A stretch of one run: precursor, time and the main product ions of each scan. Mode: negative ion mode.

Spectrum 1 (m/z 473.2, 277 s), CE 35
432.4	1.00
348.1	0.97
392.3	0.88
298.6	0.73
412.5	0.55
434.3	0.42

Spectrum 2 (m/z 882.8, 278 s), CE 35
862.6	1.00
616.5	0.63
634.5	0.61
636.7	0.56
676.7	0.54
598.5	0.53
656.5	0.53
420.4	0.49
638.6	0.46
558.5	0.41
380.3	0.39
572.6	0.39
722.8	0.37
506.4	0.32
782.8	0.32
394.5	0.31
574.4	0.29
608.7	0.29

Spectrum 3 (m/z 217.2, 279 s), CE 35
196.4	1.00
156.3	0.70
156.9	0.42
152.3	0.40
176.7	0.38
155.5	0.31
172.6	0.28
198.4	0.18
170.6	0.16
188.5	0.14
168.3	0.13
171.3	0.13
128.3	0.12
130.9	0.12
132.4	0.09
148.4	0.09
150.2	0.08
176.1	0.07

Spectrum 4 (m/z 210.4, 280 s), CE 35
171.4	1.00
210.5	0.36
172.2	0.19
190.1	0.17
162.2	0.15
146.3	0.15
169.7	0.11
170.4	0.09
121.3	0.06
166.3	0.05
137.5	0.05
189.4	0.05
116.1	0.04
154.5	0.04
179.3	0.04
126.4	0.03
148.2	0.03
174.2	0.03

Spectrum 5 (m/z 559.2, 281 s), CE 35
538.6	1.00
518.5	0.76
354.5	0.56
324.7	0.52
478.4	0.51
498.4	0.49
330.3	0.47
392.5	0.47
394.3	0.47
473.7	0.47
388.3	0.41
350.4	0.39
458.3	0.38
452.4	0.37
328.3	0.34
374.4	0.34
472.5	0.33
336.7	0.25

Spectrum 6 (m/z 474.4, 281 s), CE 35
433.1	1.00

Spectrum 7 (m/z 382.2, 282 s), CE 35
361.3	1.00
335.6	0.59
341.4	0.45
172.2	0.32
321.4	0.30
171.4	0.27
144.4	0.22
301.5	0.18
208.3	0.17
319.3	0.17
233.1	0.17
145.0	0.16
353.2	0.16
382.6	0.16
317.5	0.14
227.4	0.13
291.2	0.12
130.6	0.10

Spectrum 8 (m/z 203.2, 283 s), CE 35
184.4	1.00
182.3	0.81
154.4	0.51
116.4	0.49
118.0	0.37
132.1	0.26
160.4	0.23
182.9	0.16
112.2	0.14
134.4	0.10

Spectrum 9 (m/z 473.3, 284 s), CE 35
472.7	1.00

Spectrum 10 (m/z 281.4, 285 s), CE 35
281.5	1.00
240.4	0.74
220.3	0.50
260.3	0.44
233.4	0.43
191.4	0.36
234.9	0.30
178.6	0.25
164.3	0.24
222.2	0.23
162.2	0.19
236.2	0.19
237.1	0.19
242.3	0.19
219.0	0.17
232.5	0.17
261.2	0.17
241.4	0.15

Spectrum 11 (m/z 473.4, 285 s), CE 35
456.7	1.00

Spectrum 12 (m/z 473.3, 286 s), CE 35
456.9	1.00

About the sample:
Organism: Mus musculus
Acquired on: ABI Sciex 5500 QTrap
This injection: material: embryonic eye lens; time: embryonic day 18.5; genotype: Gpx4 knockout; method: EMS with IDA, negative mode, C18; chromatography: Reversed phase; Thermo Accucore C18 (100 x 4.6mm, 2um); sample source: Eye lens tissue
Data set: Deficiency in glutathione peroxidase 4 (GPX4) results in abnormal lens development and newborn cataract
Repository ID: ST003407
